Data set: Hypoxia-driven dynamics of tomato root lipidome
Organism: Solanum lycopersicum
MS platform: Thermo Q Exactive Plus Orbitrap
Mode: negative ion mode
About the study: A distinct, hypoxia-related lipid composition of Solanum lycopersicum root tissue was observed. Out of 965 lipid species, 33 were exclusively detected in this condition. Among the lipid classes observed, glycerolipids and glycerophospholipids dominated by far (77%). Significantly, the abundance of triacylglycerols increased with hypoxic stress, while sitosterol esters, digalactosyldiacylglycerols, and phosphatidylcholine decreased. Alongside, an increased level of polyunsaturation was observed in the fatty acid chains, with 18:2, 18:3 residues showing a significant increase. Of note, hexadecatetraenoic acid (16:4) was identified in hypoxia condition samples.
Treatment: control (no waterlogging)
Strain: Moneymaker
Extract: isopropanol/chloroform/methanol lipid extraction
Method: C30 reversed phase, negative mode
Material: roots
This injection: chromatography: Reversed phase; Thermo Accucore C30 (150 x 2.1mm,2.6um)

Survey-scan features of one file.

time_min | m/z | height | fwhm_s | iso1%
26.86 | 113.9248 | 2.9e5 | 5 | -
26.88 | 941.7448 | 5.4e5 | 5 | 62
26.89 | 955.7604 | 9.4e4 | 5 | 50
26.91 | 116.9196 | 6.3e5 | 3 | -
26.92 | 112.9803 | 2.2e5 | 18 | -
26.92 | 929.7453 | 1.9e5 | 5 | 59
26.92 | 134.9205 | 7.7e4 | 47 | -
26.94 | 113.9248 | 3.0e5 | 7 | -
26.94 | 112.9457 | 2.3e5 | 15 | -
26.94 | 274.8957 | 1.4e5 | 14 | -
26.96 | 113.0228 | 2.6e5 | 25 | -
26.96 | 117.9177 | 1.8e5 | 37 | -
26.96 | 332.8549 | 7.9e4 | 23 | -
26.98 | 336.8555 | 2.6e5 | 22 | -
26.98 | 138.0184 | 1.6e5 | 134 | -
26.98 | 121.0281 | 1.5e5 | 116 | -
26.98 | 335.8559 | 1.3e5 | 9 | -
27.00 | 119.1064 | 8.9e4 | 31 | -
27.02 | 116.9197 | 4.7e5 | 7 | -
27.03 | 955.7605 | 6.0e5 | 8 | 60
27.05 | 195.0242 | 7.8e4 | 6 | -
27.07 | 117.9349 | 5.0e5 | 10 | -
27.07 | 929.7451 | 2.7e5 | 5 | 58
27.07 | 146.9648 | 1.2e5 | 5 | -
27.07 | 218.8774 | 1.1e5 | 7 | -
27.07 | 154.9725 | 1.1e5 | 5 | -
27.07 | 170.8322 | 7.8e4 | 9 | -
27.09 | 239.0594 | 7.3e4 | 5 | -
27.12 | 112.9447 | 1.8e5 | 6 | -
27.13 | 943.7605 | 5.5e5 | 6 | 61
27.15 | 117.9349 | 4.9e5 | 5 | -
27.15 | 114.9884 | 1.3e5 | 12 | -
27.19 | 113.9248 | 2.7e5 | 30 | -
27.19 | 112.9460 | 2.2e5 | 8 | -
27.19 | 201.8583 | 1.0e5 | 30 | -
27.19 | 260.8989 | 7.4e4 | 20 | -
27.21 | 117.9349 | 6.8e5 | 13 | -
27.25 | 955.7605 | 5.5e5 | 5 | 62
27.29 | 280.8982 | 4.9e5 | 13 | 11
27.29 | 112.9446 | 1.9e5 | 10 | -
